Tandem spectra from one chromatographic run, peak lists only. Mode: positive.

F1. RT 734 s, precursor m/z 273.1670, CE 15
ABUNDANT [50-100%]: 176.1914, 204.1402, 187.1107

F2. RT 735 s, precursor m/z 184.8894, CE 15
ABUNDANT [50-100%]: 171.1055, 156.0830, 124.1144, 156.0874
LESS ABUNDANT [10-50%]: 128.0643, 145.0765, 171.0899

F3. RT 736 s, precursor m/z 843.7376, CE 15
ABUNDANT [50-100%]: 843.7435
LESS ABUNDANT [10-50%]: 479.3613, 277.9310, 335.0747
LOW ABUNDANCE [0-10%]: 188.9894, 826.5343, 805.0453, 461.9097, 162.8495, 615.1292

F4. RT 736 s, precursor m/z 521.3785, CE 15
ABUNDANT [50-100%]: 521.3856, 327.2525, 490.3420
LESS ABUNDANT [10-50%]: 377.2614, 384.7637, 436.6965, 322.8629, 398.4614, 487.8435, 127.1124

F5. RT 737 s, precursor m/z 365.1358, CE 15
ABUNDANT [50-100%]: 242.0032, 231.7601, 350.8935, 360.3333, 326.3056, 116.9718, 282.2950, 344.7856, 311.3468
LESS ABUNDANT [10-50%]: 196.2186

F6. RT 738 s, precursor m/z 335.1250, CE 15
ABUNDANT [50-100%]: 159.0067, 242.2742, 298.3204, 308.1964, 241.1398, 170.9977, 265.1434

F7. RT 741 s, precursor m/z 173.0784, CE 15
ABUNDANT [50-100%]: 158.0960, 145.0805, 159.8315, 144.0816, 153.1360
LESS ABUNDANT [10-50%]: 101.0475, 125.0119, 125.9153, 145.0857, 142.8541

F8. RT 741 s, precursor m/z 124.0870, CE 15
ABUNDANT [50-100%]: 124.0855
LESS ABUNDANT [10-50%]: 121.0773

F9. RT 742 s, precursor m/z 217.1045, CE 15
ABUNDANT [50-100%]: 184.0545, 202.1113, 149.0852, 192.0685
LESS ABUNDANT [10-50%]: 129.0687, 131.1118, 136.0882, 189.0647, 131.0765, 188.1039

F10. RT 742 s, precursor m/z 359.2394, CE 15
ABUNDANT [50-100%]: 359.2382
LOW ABUNDANCE [0-10%]: 223.9110, 223.9722, 271.2958, 224.0334, 238.2582, 271.1536

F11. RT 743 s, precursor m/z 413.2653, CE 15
ABUNDANT [50-100%]: 200.8655, 409.0898, 189.0109
LESS ABUNDANT [10-50%]: 313.2112, 356.2126, 198.0848, 357.1466, 184.8909, 228.1516, 233.7486

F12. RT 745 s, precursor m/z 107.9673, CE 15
ABUNDANT [50-100%]: 103.7104

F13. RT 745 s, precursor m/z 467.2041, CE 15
ABUNDANT [50-100%]: 467.2092, 467.1986
LESS ABUNDANT [10-50%]: 385.1807, 198.9641, 355.0775, 215.0088, 311.0891, 165.8581, 366.9888, 198.9696

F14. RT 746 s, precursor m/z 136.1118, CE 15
ABUNDANT [50-100%]: 121.0849, 124.0826, 121.0750, 136.1143
LESS ABUNDANT [10-50%]: 122.0615, 134.0995

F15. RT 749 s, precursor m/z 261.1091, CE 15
ABUNDANT [50-100%]: 207.0943, 156.0816, 214.1033, 218.1371

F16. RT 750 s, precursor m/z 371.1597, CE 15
ABUNDANT [50-100%]: 249.1084

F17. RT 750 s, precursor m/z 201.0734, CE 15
ABUNDANT [50-100%]: 157.8753, 188.0803, 146.0606
LESS ABUNDANT [10-50%]: 184.1121

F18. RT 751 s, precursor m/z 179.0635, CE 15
ABUNDANT [50-100%]: 136.0199, 179.0668
LESS ABUNDANT [10-50%]: 138.1008, 140.9681, 152.0647, 179.0617, 162.0882, 135.0118, 149.0905, 138.0173

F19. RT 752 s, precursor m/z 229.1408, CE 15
ABUNDANT [50-100%]: 123.0782, 157.1002, 132.0685, 221.0524, 132.0802, 165.8033, 188.0862, 174.1219
LESS ABUNDANT [10-50%]: 149.0853, 219.0095

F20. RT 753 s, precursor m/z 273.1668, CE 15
ABUNDANT [50-100%]: 273.1702, 202.1602, 273.1639, 233.2741, 193.0827, 204.1761, 106.0670, 148.1001, 258.2195, 157.0020

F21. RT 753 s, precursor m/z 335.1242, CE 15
ABUNDANT [50-100%]: 169.0547, 279.1198
LESS ABUNDANT [10-50%]: 237.1262, 125.0979, 278.1014, 297.9311, 260.2461, 264.1767, 268.2697, 142.0648

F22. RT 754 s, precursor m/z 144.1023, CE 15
ABUNDANT [50-100%]: 144.0996
LESS ABUNDANT [10-50%]: 103.9559, 132.0787, 105.9538

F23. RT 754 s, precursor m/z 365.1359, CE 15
ABUNDANT [50-100%]: 365.1400
LESS ABUNDANT [10-50%]: 244.8905, 237.1109, 254.9490, 157.0846

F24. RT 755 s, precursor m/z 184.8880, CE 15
ABUNDANT [50-100%]: 108.0674, 108.0533, 131.0624, 146.0717, 145.8974, 172.9460
LESS ABUNDANT [10-50%]: 112.9632, 131.0981, 150.0822, 170.0932

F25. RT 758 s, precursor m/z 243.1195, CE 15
ABUNDANT [50-100%]: 124.0875, 188.1184, 202.0864, 105.0457, 174.1294, 147.0570, 126.9303
LESS ABUNDANT [10-50%]: 162.1011, 173.0818, 108.0053

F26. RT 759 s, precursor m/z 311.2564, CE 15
ABUNDANT [50-100%]: 201.1380, 190.0933, 273.1163, 173.0861
LESS ABUNDANT [10-50%]: 139.0953, 185.0824

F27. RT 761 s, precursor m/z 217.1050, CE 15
ABUNDANT [50-100%]: 120.0839, 150.0385, 128.0605, 135.0917
LESS ABUNDANT [10-50%]: 186.2296, 175.0956, 217.1078, 160.1108, 147.0587, 160.1009

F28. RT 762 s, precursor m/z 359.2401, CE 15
ABUNDANT [50-100%]: 359.2408
LOW ABUNDANCE [0-10%]: 228.1653, 342.0960, 270.2511, 111.9513, 232.1348

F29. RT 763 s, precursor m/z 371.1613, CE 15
ABUNDANT [50-100%]: 293.7000, 349.0213, 134.8811, 162.0386, 191.8926, 244.8907, 275.2803, 163.1472, 121.0030, 104.9016

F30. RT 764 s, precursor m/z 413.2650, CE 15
ABUNDANT [50-100%]: 322.7772, 371.1626, 316.2859, 335.2385, 349.8954, 399.3582, 335.0864, 372.1612
LESS ABUNDANT [10-50%]: 208.2481, 379.9843

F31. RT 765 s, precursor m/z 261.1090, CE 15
ABUNDANT [50-100%]: 190.1257, 162.1278, 160.0973
LESS ABUNDANT [10-50%]: 134.0612, 123.0935, 162.0929

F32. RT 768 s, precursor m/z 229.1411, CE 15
ABUNDANT [50-100%]: 218.9375, 123.9739, 189.1132, 207.8376, 117.9730, 191.1050, 176.1317, 168.8017, 149.9204, 175.1285

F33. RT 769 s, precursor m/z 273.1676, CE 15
ABUNDANT [50-100%]: 136.0860, 213.1160, 223.8049, 195.7692, 147.0942, 253.7665, 106.0686, 204.0800, 237.7747, 203.1353

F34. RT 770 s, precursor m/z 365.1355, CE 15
ABUNDANT [50-100%]: 197.1087, 365.1383, 279.1590
LESS ABUNDANT [10-50%]: 174.9995, 107.9871, 324.2809, 106.0357, 128.9542, 251.0876

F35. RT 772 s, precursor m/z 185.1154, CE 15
ABUNDANT [50-100%]: 174.1844, 100.9464, 113.1270, 145.1916, 142.0677, 124.1614, 135.0688, 115.0988, 132.0811, 157.0643

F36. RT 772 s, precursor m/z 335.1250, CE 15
ABUNDANT [50-100%]: 243.1873, 306.7518, 115.8448, 258.2874
LESS ABUNDANT [10-50%]: 227.1391, 192.1003, 264.9644, 195.2445, 325.1764, 265.1045

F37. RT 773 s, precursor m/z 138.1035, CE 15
ABUNDANT [50-100%]: 138.1011

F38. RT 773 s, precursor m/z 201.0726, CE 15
ABUNDANT [50-100%]: 184.0864, 144.0679, 173.1165, 145.0930, 187.1228
LESS ABUNDANT [10-50%]: 186.1006, 133.0625, 162.1046

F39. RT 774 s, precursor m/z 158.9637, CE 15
ABUNDANT [50-100%]: 122.0680

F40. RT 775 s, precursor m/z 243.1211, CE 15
ABUNDANT [50-100%]: 210.9508, 165.1167, 121.0906, 132.9481, 210.9685, 146.0843
LESS ABUNDANT [10-50%]: 108.0213, 130.0856, 188.1167, 212.1662

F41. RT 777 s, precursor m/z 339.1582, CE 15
ABUNDANT [50-100%]: 301.0784, 283.1767, 212.1428, 222.1143, 109.8997, 301.1426, 121.9617, 216.1218

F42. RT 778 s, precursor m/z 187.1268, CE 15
ABUNDANT [50-100%]: 157.0668, 180.0896
LESS ABUNDANT [10-50%]: 160.0885, 160.0843, 169.0999, 121.0784, 127.0928

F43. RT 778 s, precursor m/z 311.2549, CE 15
ABUNDANT [50-100%]: 284.0877, 194.0489
LESS ABUNDANT [10-50%]: 186.1257, 237.1347, 296.2051

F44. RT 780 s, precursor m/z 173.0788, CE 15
ABUNDANT [50-100%]: 157.1135, 148.0918, 157.0916
LESS ABUNDANT [10-50%]: 158.0632, 163.1991, 145.0764, 166.8564, 165.1558, 119.0712, 118.0635

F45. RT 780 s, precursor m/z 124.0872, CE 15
ABUNDANT [50-100%]: 124.0872
LESS ABUNDANT [10-50%]: 118.8702, 112.9020

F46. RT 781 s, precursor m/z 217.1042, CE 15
ABUNDANT [50-100%]: 146.0983, 209.9284, 175.0989, 179.1229, 105.8932, 202.0828, 142.0714, 158.0803, 117.0593
LESS ABUNDANT [10-50%]: 160.0782

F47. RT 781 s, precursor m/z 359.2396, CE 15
ABUNDANT [50-100%]: 359.2411
LOW ABUNDANCE [0-10%]: 275.1628, 109.9193, 173.0233, 261.1479, 300.1757, 146.0967, 103.9833, 339.7128

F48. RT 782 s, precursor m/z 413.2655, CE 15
ABUNDANT [50-100%]: 413.2658, 219.1019
LESS ABUNDANT [10-50%]: 255.9316, 301.1126, 370.2630, 371.1877, 174.9617, 297.9096, 369.2383, 254.9630

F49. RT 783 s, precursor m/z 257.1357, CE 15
ABUNDANT [50-100%]: 184.9778, 117.9210, 229.7925, 179.1434, 162.0902, 236.0992, 238.9351, 140.0429, 215.1440
LESS ABUNDANT [10-50%]: 157.0560

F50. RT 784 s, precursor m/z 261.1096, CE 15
ABUNDANT [50-100%]: 220.1448, 230.2544, 249.2915, 160.0980, 136.1200, 145.1652, 137.0934, 161.1085, 245.0856, 192.9796

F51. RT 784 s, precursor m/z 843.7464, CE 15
ABUNDANT [50-100%]: 843.7375
LESS ABUNDANT [10-50%]: 203.0701, 261.1125
LOW ABUNDANCE [0-10%]: 572.0626, 570.1306, 358.7548, 549.4960, 749.8849, 562.5911, 137.1343

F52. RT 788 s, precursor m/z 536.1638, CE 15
ABUNDANT [50-100%]: 281.0487, 281.0559, 282.0489
LESS ABUNDANT [10-50%]: 326.9704, 342.0176, 265.0203, 147.0637, 367.4442, 520.8320, 402.3203

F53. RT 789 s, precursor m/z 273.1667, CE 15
ABUNDANT [50-100%]: 273.1650
LESS ABUNDANT [10-50%]: 121.0965, 176.1460, 257.1335, 235.1197, 156.8410, 113.0565, 231.1985
LOW ABUNDANCE [0-10%]: 190.1226, 214.0820

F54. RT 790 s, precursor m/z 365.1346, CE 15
ABUNDANT [50-100%]: 272.3302, 188.9857, 307.1139

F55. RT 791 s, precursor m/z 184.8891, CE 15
ABUNDANT [50-100%]: 100.9520, 182.9109, 170.8879, 177.1409, 122.0710, 115.9999
LESS ABUNDANT [10-50%]: 104.1114, 182.8049, 101.9364, 171.1046

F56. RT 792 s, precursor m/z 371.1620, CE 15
ABUNDANT [50-100%]: 315.0894, 172.1138, 200.8705, 225.9613, 365.9848, 313.0806, 351.0018, 184.8900, 283.1472, 330.1005

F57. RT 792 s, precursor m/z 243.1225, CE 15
ABUNDANT [50-100%]: 124.0860
LESS ABUNDANT [10-50%]: 107.0601, 160.1137, 138.0778, 222.2173, 183.0943, 224.8857, 175.1005, 213.1005

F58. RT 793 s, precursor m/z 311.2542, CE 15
ABUNDANT [50-100%]: 184.8897, 125.0688, 184.0649, 188.0596, 230.1364, 311.2527
LESS ABUNDANT [10-50%]: 108.0824, 254.1459, 256.1629, 109.0663

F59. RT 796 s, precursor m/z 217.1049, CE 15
ABUNDANT [50-100%]: 136.0234, 108.8552, 178.8920, 217.1041, 121.0771, 136.0793, 137.0930, 137.1104, 176.1172, 204.0839

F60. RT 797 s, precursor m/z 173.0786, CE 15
ABUNDANT [50-100%]: 137.0948, 145.0830, 134.0936, 138.8236, 109.1199, 160.0585, 170.0961, 136.0870, 159.0922, 160.0871

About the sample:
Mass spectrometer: Waters SYNAPT G2-S
